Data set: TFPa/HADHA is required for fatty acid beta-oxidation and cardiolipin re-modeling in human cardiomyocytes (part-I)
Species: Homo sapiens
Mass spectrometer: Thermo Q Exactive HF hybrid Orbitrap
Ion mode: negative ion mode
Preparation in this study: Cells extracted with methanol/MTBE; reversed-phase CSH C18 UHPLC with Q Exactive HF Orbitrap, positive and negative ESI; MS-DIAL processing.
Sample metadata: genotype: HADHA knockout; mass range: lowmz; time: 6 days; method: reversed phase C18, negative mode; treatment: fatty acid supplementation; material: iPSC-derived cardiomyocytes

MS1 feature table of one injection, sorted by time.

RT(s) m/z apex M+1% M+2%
200 230.0487 5.3e5 - -
200 202.9868 5.0e5 - -
200 615.5394 4.9e5 - -
200 405.3038 4.5e5 37 -
200 103.2630 4.3e5 - -
200 344.1355 4.3e5 - -
200 227.2014 3.5e5 - -
200 188.9709 3.5e5 - -
200 365.2672 3.4e5 - -
200 416.2840 3.3e5 - -
200 235.8438 3.3e5 - -
200 587.5080 2.9e5 - -
200 351.2518 2.9e5 - -
200 104.8225 2.8e5 - -
200 311.2955 2.8e5 - -
200 987.4016 2.7e5 71 -
200 785.4984 2.7e5 - -
200 241.2168 2.7e5 - -
200 141.0522 2.7e5 - -
200 127.0365 2.6e5 - -
200 103.3745 2.5e5 - -
200 279.2328 2.4e5 - -
200 285.2706 2.3e5 - -
200 316.1039 2.3e5 - -
200 134.0348 2.1e5 - -
200 276.9916 2.1e5 - -
200 765.4722 2.1e5 - -
200 105.0432 2.0e5 - -
200 166.0320 1.8e5 - -
200 235.8514 1.8e5 - -
200 672.4165 1.8e5 - -
200 236.0948 1.8e5 - -
200 258.2518 1.8e5 - -
200 270.9749 1.7e5 - -
200 236.9711 1.6e5 - -
200 111.0188 1.6e5 - -
200 298.1300 1.6e5 - -
200 291.0075 1.5e5 - -
200 262.9762 1.3e5 - -
200 151.0502 1.3e5 - -
200 630.3694 1.2e5 - -
200 269.0883 2.1e5 - -
200 302.0886 2.0e5 - -
200 121.0283 1.5e5 - -
200 288.0308 1.3e5 - -
201 118.0398 4.9e5 7 -
201 212.0557 2.5e5 - -
201 1043.3376 4.2e5 81 -
201 212.1002 1.2e5 - -
202 741.4726 2.7e5 45 -
202 212.0221 2.3e5 - -
202 116.9333 1.6e5 - -
202 212.0966 1.6e5 - -
202 117.0446 1.4e5 - -
202 115.9194 1.1e6 - -
202 815.4879 4.2e5 37 -
202 139.0059 2.3e5 - -
203 223.0197 1.2e5 - -
203 212.0157 6.9e5 - -
204 297.2798 1.0e6 22 -
204 461.2494 2.0e5 37 -
204 873.4908 1.7e5 - -
205 369.2409 4.8e5 - -
205 119.9458 3.9e5 - -
205 923.5066 1.6e5 49 -
205 246.9811 1.5e5 - -
206 116.9712 2.4e5 - -
206 461.3642 2.1e5 - -
207 694.4674 3.5e5 - -
207 368.2472 3.0e5 - -
207 211.2266 2.0e5 - -
207 212.9273 2.0e5 - -
207 463.3795 1.8e5 - -
207 198.0587 1.6e5 - -
207 477.3592 1.4e5 - -
208 127.0001 9.7e5 - -
208 212.0650 9.0e5 - -
208 741.4726 5.4e5 46 -
208 141.0001 4.4e5 - -
208 215.8992 1.4e5 - -
208 431.3379 1.3e5 - -
208 409.3688 2.8e5 28 -
208 927.5382 1.3e5 - -
209 361.3114 3.2e5 - -
209 212.0933 3.0e5 - -
209 143.9903 1.7e5 - -
209 220.0197 1.4e5 - -
209 463.2650 1.3e5 - -
210 212.0187 8.1e5 - -
210 841.5039 2.8e5 63 24
210 117.9275 1.6e5 - -
210 121.9428 1.4e5 - -
210 401.3273 2.7e5 - -
210 717.4721 2.5e5 41 -
211 127.0001 9.6e5 4 -
211 243.9531 2.0e5 - -
211 212.0151 4.9e5 - -
211 215.8967 1.4e5 - -
212 423.3271 1.5e5 - -
212 481.3308 2.3e5 32 -
